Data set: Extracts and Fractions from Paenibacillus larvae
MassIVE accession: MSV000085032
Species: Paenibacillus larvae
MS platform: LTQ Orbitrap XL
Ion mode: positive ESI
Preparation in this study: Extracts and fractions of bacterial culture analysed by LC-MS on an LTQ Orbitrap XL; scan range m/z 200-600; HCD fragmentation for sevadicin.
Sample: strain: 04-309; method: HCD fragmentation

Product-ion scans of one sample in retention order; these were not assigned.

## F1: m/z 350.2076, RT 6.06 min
100.013;7.0 120.080;100.0 132.101;8.9 143.990;6.3 165.876;5.9 165.885;30.0 191.117;45.5 196.936;8.8 203.139;19.9 252.873;6.2 297.270;6.7 310.998;6.3 326.799;5.8 326.810;34.7

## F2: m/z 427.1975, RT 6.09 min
120.080;100.0 136.075;11.5 146.060;15.4 150.055;6.9 165.883;10.1 174.055;14.7 187.071;6.7 191.118;40.8 192.065;70.9 209.092;27.3 219.113;6.5 262.118;11.9 280.129;8.3 326.813;10.6

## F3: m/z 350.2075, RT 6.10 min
120.080;100.0 132.101;13.8 137.000;5.1 139.960;4.7 165.883;29.0 191.118;37.6 196.938;9.0 203.139;17.9 204.153;4.4 209.085;4.4 209.873;5.1 234.871;4.3 326.817;36.6 344.263;4.3

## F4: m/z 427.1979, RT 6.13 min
120.044;5.0 120.080;100.0 136.075;9.1 146.060;16.2 150.055;7.3 163.086;7.1 174.055;13.1 187.071;8.1 191.118;42.2 192.065;70.9 209.092;28.8 219.112;7.2 262.118;11.8 280.129;9.0

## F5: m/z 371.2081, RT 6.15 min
165.880;12.4 185.107;41.4 195.091;39.2 197.107;25.0 212.118;100.0 214.133;5.4 223.086;31.7 240.113;4.9 308.176;6.1 325.202;6.5 326.821;14.2 353.197;6.6 354.181;29.8 371.207;30.6

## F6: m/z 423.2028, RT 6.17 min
120.080;74.8 121.084;10.0 146.060;5.0 159.091;19.1 188.070;100.0 189.074;18.9 191.118;36.1 192.121;7.4 205.097;27.7 206.100;5.2 219.113;4.3 276.134;25.4 277.137;5.8

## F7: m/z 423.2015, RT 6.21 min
120.080;77.7 121.084;6.9 146.060;5.0 159.091;20.6 188.070;100.0 189.074;14.5 191.118;38.5 192.121;5.1 205.097;31.2 206.100;4.3 219.113;5.3 276.134;27.2 277.137;5.1

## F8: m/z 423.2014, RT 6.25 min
120.080;77.7 121.084;7.2 146.060;5.2 159.091;21.0 188.070;100.0 189.074;13.6 191.118;39.0 192.121;4.8 205.097;30.8 206.100;4.2 219.113;5.1 276.134;28.1 277.137;4.8

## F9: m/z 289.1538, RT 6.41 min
144.101;10.9 156.102;6.0 158.060;13.6 160.075;4.8 175.086;9.0 243.149;76.6 245.165;4.5 289.154;100.0

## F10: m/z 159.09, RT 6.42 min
112.939;5.6 143.037;6.4 155.961;6.2 159.091;100.0

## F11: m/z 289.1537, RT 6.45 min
144.101;8.7 156.101;5.4 158.060;11.9 160.075;4.4 175.086;8.9 204.065;5.2 243.149;81.8 245.165;4.5 289.154;100.0

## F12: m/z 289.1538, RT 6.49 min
130.065;2.8 144.101;9.4 156.102;5.2 158.060;12.8 160.075;4.4 165.877;4.7 175.086;8.7 204.065;4.9 243.149;66.8 245.165;4.0 289.154;100.0
